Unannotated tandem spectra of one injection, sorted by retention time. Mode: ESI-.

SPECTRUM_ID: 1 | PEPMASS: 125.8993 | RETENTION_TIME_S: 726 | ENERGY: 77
Product m/z	rel. int.
125.9000	1.000
87.9186	0.013
57.9813	0.013
47.7108	0.015
40.4593	0.012
$$$$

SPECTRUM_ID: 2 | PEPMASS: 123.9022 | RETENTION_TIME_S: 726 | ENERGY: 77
Product m/z	rel. int.
124.0512	0.015
124.0408	0.009
123.9023	1.000
$$$$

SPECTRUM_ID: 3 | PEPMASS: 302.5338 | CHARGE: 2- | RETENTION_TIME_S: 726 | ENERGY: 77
Product m/z	rel. int.
463.7955	0.176
282.0404	0.230
158.9261	0.236
111.0201	0.236
78.9590	1.000
76.7892	0.166
$$$$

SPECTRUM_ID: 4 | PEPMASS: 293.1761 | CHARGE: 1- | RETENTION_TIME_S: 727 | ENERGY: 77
Product m/z	rel. int.
236.1059	0.404
221.1547	1.000
220.1466	0.434
131.9753	0.084
$$$$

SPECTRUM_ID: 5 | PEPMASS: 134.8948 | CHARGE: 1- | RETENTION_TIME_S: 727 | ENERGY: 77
Product m/z	rel. int.
134.8949	1.000
104.8764	0.006
99.9260	0.154
$$$$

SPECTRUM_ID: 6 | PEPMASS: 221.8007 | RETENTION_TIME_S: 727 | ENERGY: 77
Product m/z	rel. int.
221.8010	0.144
147.0378	0.023
123.9023	1.000
101.0868	0.021
$$$$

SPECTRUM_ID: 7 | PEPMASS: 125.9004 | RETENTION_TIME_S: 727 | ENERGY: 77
Product m/z	rel. int.
125.9001	1.000
96.7401	0.012
48.4343	0.012
44.7568	0.012
$$$$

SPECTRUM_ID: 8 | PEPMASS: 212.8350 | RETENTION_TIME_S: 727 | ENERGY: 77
Product m/z	rel. int.
212.8361	0.193
123.9025	0.298
114.9365	1.000
80.9099	0.085
$$$$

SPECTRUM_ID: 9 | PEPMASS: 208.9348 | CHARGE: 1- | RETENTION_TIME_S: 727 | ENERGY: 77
Product m/z	rel. int.
175.5129	0.827
59.9559	1.000
$$$$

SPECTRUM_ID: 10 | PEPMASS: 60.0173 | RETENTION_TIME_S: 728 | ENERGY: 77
Product m/z	rel. int.
60.0173	1.000
$$$$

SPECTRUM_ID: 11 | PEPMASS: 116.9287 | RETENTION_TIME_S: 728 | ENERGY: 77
Product m/z	rel. int.
116.9287	0.537
99.9260	0.184
99.0089	0.091
73.0296	1.000
$$$$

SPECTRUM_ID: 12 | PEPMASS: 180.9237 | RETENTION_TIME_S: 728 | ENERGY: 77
Product m/z	rel. int.
180.9241	0.129
112.9227	0.115
83.0254	1.000
$$$$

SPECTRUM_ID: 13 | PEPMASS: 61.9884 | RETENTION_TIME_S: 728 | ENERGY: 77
Product m/z	rel. int.
61.9885	1.000
45.9935	0.062
$$$$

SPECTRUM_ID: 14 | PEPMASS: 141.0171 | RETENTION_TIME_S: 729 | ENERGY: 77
Product m/z	rel. int.
59.0139	1.000
$$$$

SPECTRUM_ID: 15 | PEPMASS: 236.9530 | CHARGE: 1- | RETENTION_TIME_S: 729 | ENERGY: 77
Product m/z	rel. int.
162.9169	0.039
144.9055	0.028
136.8633	0.023
116.9287	1.000
114.9367	0.023
100.9336	0.048
99.9258	0.300
76.9698	0.023
59.0140	0.033
$$$$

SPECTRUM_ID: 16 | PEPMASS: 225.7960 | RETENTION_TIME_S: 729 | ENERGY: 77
Product m/z	rel. int.
225.7951	0.150
162.1444	0.028
127.8979	0.216
125.8999	1.000
123.9022	0.219
64.0502	0.029
$$$$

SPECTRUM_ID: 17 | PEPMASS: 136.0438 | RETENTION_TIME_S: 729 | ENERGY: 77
Product m/z	rel. int.
136.0433	0.369
119.0176	0.196
100.9260	0.165
91.0507	1.000
74.0238	0.158
40.0674	0.086
$$$$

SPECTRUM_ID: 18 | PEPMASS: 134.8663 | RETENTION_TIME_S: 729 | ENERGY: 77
Product m/z	rel. int.
134.8657	1.000
99.9260	0.118
47.0089	0.007
$$$$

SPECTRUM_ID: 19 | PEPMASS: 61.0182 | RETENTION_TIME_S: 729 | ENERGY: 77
Product m/z	rel. int.
61.0182	1.000
$$$$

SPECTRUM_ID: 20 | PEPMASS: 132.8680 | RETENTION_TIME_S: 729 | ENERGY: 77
Product m/z	rel. int.
132.9003	0.042
132.8681	1.000
$$$$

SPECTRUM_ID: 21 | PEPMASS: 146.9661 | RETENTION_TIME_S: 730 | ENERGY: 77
Product m/z	rel. int.
61.9885	1.000
45.9935	0.032
$$$$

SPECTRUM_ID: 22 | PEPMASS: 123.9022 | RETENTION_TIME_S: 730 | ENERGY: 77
Product m/z	rel. int.
123.9023	1.000
94.0299	0.012
76.8922	0.008
$$$$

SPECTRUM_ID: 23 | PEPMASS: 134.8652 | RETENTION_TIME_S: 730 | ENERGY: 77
Product m/z	rel. int.
134.8657	1.000
99.9260	0.104
$$$$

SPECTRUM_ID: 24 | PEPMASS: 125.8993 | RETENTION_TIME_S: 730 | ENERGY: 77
Product m/z	rel. int.
125.9000	1.000
60.2179	0.012
60.0978	0.011
60.0303	0.012
59.1463	0.012
53.1814	0.011
44.5516	0.011
41.9469	0.010
$$$$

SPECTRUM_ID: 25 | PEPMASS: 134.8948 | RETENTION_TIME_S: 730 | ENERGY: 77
Product m/z	rel. int.
134.8947	1.000
123.0438	0.009
99.9260	0.122
$$$$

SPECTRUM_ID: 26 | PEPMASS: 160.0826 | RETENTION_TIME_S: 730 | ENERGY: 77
Product m/z	rel. int.
160.0834	1.000
150.3034	0.296
143.0558	0.397
98.0630	0.570
63.8672	0.336
59.1522	0.359
52.1225	0.314
43.8864	0.289
$$$$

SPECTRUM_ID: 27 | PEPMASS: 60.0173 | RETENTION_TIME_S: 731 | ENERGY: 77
Product m/z	rel. int.
60.0173	1.000
59.0140	0.005
$$$$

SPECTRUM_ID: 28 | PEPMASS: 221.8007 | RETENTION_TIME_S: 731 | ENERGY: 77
Product m/z	rel. int.
221.8004	0.131
213.0565	0.021
123.9023	1.000
$$$$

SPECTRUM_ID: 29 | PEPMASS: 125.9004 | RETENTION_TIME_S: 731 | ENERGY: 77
Product m/z	rel. int.
125.9000	1.000
120.8040	0.014
83.9823	0.014
69.2663	0.012
41.0527	0.012
40.8837	0.013
$$$$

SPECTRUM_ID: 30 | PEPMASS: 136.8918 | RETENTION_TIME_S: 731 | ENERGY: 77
Product m/z	rel. int.
136.8919	1.000
99.9259	0.127
94.9808	0.032
78.0310	0.031
$$$$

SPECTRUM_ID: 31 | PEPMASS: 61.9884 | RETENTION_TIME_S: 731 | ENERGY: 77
Product m/z	rel. int.
61.9885	1.000
45.9936	0.073
$$$$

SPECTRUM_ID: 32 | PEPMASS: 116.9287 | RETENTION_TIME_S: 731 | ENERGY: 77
Product m/z	rel. int.
116.9287	0.893
99.9260	0.301
99.0091	0.084
73.0296	1.000
$$$$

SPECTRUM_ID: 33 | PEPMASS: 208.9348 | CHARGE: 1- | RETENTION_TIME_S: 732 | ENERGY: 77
Product m/z	rel. int.
100.2887	0.874
65.3772	0.924
48.0274	1.000
$$$$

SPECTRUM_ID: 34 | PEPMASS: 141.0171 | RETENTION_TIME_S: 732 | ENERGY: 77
Product m/z	rel. int.
59.0140	1.000
$$$$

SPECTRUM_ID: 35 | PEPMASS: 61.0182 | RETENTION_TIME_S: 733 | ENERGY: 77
Product m/z	rel. int.
61.0182	1.000
$$$$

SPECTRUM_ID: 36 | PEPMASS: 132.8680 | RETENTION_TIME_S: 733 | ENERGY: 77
Product m/z	rel. int.
132.8681	1.000
46.0310	0.007
$$$$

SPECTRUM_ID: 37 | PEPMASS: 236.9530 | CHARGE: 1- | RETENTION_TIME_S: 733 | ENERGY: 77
Product m/z	rel. int.
177.9032	0.031
162.9172	0.040
116.9288	1.000
114.9367	0.046
100.9339	0.068
99.9260	0.441
59.0139	0.053
$$$$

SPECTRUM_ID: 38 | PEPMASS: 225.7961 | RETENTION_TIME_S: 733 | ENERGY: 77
Product m/z	rel. int.
225.7967	0.200
127.8976	0.215
125.9000	1.000
123.9021	0.248
102.8517	0.036
73.8991	0.029
$$$$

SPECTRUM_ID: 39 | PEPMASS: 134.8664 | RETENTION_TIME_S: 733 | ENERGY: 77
Product m/z	rel. int.
134.8657	1.000
99.9260	0.108
54.9327	0.007
$$$$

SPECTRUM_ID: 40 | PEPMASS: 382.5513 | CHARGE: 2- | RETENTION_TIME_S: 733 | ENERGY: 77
Product m/z	rel. int.
722.4778	0.260
568.4318	0.271
344.2331	0.275
339.0783	0.322
158.9266	0.419
134.0476	1.000
128.6698	0.286
121.5582	0.295
120.6402	0.274
$$$$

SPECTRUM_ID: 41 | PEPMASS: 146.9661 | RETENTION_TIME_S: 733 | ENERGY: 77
Product m/z	rel. int.
61.9885	1.000
45.9936	0.035
$$$$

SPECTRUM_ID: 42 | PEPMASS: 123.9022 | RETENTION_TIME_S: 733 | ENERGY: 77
Product m/z	rel. int.
123.9023	1.000
82.0416	0.007
41.0147	0.011
$$$$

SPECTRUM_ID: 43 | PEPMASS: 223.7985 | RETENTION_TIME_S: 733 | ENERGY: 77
Product m/z	rel. int.
223.7991	0.214
125.9001	0.953
123.9023	1.000
92.7399	0.024
$$$$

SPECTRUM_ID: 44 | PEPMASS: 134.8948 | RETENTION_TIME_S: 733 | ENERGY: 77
Product m/z	rel. int.
134.8948	1.000
99.9259	0.142
44.0733	0.009
$$$$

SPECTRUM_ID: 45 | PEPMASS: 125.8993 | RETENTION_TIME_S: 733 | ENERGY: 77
Product m/z	rel. int.
125.9001	1.000
71.7474	0.011
48.5101	0.012
$$$$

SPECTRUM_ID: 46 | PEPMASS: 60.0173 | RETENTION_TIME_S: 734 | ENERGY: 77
Product m/z	rel. int.
60.0173	1.000
$$$$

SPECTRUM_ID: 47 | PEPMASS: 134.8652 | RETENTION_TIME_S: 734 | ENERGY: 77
Product m/z	rel. int.
134.8656	1.000
99.9260	0.109
$$$$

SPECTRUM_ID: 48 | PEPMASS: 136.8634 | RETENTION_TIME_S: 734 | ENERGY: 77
Product m/z	rel. int.
136.8631	1.000
99.9258	0.096
$$$$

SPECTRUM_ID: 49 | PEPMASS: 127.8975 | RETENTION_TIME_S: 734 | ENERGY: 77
Product m/z	rel. int.
127.8975	1.000
108.8550	0.063
65.0922	0.058
60.9124	0.054
40.9978	0.057
$$$$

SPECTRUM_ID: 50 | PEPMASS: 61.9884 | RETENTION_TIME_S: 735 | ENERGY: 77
Product m/z	rel. int.
61.9885	1.000
45.9935	0.067
$$$$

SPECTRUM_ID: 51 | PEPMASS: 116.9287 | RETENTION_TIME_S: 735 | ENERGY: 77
Product m/z	rel. int.
116.9287	1.000
99.9260	0.375
99.0089	0.076
73.0296	0.753
$$$$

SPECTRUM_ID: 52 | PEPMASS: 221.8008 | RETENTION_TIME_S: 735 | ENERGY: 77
Product m/z	rel. int.
221.8009	0.125
123.9022	1.000
$$$$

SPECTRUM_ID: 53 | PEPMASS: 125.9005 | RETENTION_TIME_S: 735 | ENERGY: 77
Product m/z	rel. int.
125.9000	1.000
122.9985	0.013
121.9174	0.011
61.9744	0.013
$$$$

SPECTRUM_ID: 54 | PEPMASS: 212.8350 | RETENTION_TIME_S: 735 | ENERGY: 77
Product m/z	rel. int.
212.8350	0.166
123.9023	0.262
114.9365	1.000
77.9866	0.069
$$$$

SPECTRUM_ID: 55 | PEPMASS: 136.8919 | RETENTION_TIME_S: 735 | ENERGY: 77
Product m/z	rel. int.
136.8919	1.000
99.9259	0.116
94.9809	0.041
56.8956	0.026
$$$$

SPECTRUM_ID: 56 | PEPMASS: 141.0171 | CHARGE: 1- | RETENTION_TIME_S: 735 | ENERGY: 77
Product m/z	rel. int.
59.0139	1.000
$$$$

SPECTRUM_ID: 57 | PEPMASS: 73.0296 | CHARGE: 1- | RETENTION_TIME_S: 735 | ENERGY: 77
Product m/z	rel. int.
73.0296	1.000
$$$$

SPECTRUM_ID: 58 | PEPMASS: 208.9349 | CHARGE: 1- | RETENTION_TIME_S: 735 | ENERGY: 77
Product m/z	rel. int.
183.3821	1.000
163.8023	0.851
162.2788	0.763
156.2712	0.910
134.6665	0.815
92.0039	0.747
82.2509	0.882
68.4721	0.862
50.0087	0.928
$$$$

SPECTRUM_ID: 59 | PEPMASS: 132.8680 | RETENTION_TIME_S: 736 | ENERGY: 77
Product m/z	rel. int.
132.8681	1.000
109.0167	0.006
65.0882	0.006
$$$$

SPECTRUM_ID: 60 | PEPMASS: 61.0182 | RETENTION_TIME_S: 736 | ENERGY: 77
Product m/z	rel. int.
61.0182	1.000
$$$$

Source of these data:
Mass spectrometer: Thermo Orbitrap Exploris 240
Run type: pooled QC
Sample: material: Bacterial cells
Dataset: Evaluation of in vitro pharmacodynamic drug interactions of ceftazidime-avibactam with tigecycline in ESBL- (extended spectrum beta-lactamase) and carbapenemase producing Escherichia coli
